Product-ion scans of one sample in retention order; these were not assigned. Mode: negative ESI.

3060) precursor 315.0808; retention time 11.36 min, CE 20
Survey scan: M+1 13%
128.0343:5 146.0448:100 168.0269:25 315.0813:9

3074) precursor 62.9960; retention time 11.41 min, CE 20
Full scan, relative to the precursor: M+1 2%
62.9961:100

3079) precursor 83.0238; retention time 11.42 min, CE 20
57.8930:1 77.9508:1 83.0238:100

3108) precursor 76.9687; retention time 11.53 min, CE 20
59.9660:4 76.9688:100

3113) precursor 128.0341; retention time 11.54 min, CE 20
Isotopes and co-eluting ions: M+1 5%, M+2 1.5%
82.0285:3 84.0442:1 128.0342:100

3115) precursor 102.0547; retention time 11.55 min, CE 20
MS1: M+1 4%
63.4660:1 73.0281:1 84.0441:1 102.0548:100

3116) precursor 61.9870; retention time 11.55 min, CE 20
60.9919:1 61.9871:100 61.9952:53

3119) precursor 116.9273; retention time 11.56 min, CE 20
99.9245:24 116.9273:100

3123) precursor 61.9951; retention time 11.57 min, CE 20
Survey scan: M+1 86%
60.9919:1 61.9871:100 61.9952:52

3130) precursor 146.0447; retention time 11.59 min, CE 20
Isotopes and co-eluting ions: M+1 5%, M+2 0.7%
102.0548:100 128.0342:45 146.0448:22

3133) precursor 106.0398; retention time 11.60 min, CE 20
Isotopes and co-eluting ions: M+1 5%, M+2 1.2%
64.0180:16 65.0133:20 75.9180:1 106.0399:100

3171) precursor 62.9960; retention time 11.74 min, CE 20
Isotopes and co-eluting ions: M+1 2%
60.9919:1 62.9961:100

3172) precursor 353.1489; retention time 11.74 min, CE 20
61.0193:28 74.0227:27 90.0176:5 92.0332:100 105.0366:27 118.0400:27 123.0472:51 136.0506:11 149.0542:15 167.0648:16 185.0754:56 353.1492:40

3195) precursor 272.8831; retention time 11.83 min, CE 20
116.9273:98 217.0407:4 254.8724:7 272.8832:100

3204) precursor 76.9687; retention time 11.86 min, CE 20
59.9661:4 76.9688:100

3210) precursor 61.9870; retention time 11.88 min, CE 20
61.9871:100 61.9952:37

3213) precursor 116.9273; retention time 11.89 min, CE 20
99.9245:25 116.9273:100

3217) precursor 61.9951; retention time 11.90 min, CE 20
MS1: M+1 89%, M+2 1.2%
60.9920:1 61.9871:100 61.9952:36

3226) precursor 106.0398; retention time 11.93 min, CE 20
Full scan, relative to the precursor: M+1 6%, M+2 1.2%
64.0180:14 65.0132:17 69.9757:1 69.9929:1 79.0290:1 98.0921:1 106.0398:100

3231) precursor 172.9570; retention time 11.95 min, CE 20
154.9464:100 172.9571:11

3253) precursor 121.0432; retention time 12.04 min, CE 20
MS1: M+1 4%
77.0534:100 102.0264:7 121.0434:18

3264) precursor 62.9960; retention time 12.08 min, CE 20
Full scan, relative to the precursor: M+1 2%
62.9961:100

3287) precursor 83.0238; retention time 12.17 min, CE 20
57.9692:1 65.0134:2 70.8887:1 74.0168:1 83.0238:100

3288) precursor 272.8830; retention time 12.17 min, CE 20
116.9273:100 254.8727:6 272.8832:97

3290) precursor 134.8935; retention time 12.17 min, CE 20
99.9245:2 134.8936:100

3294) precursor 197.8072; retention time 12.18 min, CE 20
58.9485:32 59.0078:29 146.8109:34 171.0666:100 179.8912:90 193.1943:31

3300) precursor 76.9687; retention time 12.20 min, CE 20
59.9661:3 76.9688:100

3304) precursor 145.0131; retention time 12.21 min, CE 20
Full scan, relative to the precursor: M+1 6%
67.0517:10 70.0450:8 77.0132:12 101.0231:33 118.0399:100

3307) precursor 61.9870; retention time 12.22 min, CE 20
61.9871:100 61.9951:19

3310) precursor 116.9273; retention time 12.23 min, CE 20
73.0282:3 99.9245:23 116.9273:100

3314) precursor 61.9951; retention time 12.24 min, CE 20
61.9871:100 61.9952:19

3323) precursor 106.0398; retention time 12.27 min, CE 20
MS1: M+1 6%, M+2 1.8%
64.0180:15 65.0133:18 72.0188:1 79.0289:2 96.1071:1 106.0399:100

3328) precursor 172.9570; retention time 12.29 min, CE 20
154.9464:100 172.9571:12

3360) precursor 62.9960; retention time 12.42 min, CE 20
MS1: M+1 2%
60.9919:1 62.9961:100

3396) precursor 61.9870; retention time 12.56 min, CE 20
61.9871:100 61.9951:14

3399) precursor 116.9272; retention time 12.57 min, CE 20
99.9245:25 116.9273:100

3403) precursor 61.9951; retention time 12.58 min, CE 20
61.9871:100 61.9951:15

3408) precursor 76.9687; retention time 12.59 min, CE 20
59.9660:4 59.9840:1 76.9688:100

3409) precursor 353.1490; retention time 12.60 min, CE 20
61.0193:33 74.0227:29 92.0332:100 105.0366:32 118.0401:22 123.0472:54 136.0506:7 149.0542:13 154.0613:6 167.0648:15 185.0755:52 353.1492:56

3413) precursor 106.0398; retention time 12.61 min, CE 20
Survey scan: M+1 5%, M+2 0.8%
64.0181:14 65.0133:19 79.0289:1 106.0398:100

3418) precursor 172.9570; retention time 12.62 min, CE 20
154.9464:100 172.9571:11

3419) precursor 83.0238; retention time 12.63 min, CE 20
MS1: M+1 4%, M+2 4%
50.5709:2 51.1914:2 51.4790:2 61.1449:1 64.4164:2 68.0004:3 76.1482:2 83.0238:100

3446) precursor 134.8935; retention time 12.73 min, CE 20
99.9245:2 134.8935:100

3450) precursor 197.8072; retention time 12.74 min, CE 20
56.0607:74 56.9172:72 94.0923:68 123.9632:82 143.1796:84 150.0893:76 171.0667:100

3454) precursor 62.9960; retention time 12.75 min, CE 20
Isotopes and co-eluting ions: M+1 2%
62.9961:100

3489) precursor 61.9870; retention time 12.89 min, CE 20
61.9871:100 61.9951:14

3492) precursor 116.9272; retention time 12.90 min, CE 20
99.9246:24 116.9274:100

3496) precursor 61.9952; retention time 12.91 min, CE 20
61.9871:100 61.9951:14

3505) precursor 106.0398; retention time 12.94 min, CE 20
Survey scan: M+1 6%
59.9953:1 64.0180:15 65.0133:18 76.0769:1 79.0289:2 106.0398:100

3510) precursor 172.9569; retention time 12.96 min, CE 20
154.9464:100 172.9571:11

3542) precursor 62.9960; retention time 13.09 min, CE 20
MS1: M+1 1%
62.9961:100

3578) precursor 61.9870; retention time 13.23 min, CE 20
61.9871:100 61.9951:13

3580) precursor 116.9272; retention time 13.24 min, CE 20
99.9246:24 116.9273:100

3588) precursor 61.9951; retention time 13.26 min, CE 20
61.9871:100

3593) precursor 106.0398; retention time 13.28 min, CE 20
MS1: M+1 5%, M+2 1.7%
63.0126:1 64.0180:18 65.0132:19 69.9067:1 80.0607:1 106.0398:100

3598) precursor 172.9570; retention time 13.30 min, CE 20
154.9464:100 172.9571:11

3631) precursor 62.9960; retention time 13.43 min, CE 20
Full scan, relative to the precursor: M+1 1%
60.9918:1 62.9961:100

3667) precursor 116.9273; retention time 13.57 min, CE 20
99.9246:25 116.9274:100

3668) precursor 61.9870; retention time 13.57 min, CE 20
61.9871:100

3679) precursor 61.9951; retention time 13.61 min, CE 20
61.9871:100

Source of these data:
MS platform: Q Exactive
Run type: pooled QC
Method: HILIC negative mode
Run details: material: Bacterial cells; chromatography: HILIC; SeQuant ZIC- pHILIC (150 x 2.1mm,5um)
Dataset: Homarine catabolism: Ruegeria pomeroyi DSS-3 comparative metabolomics under homarine and glucose supported growth
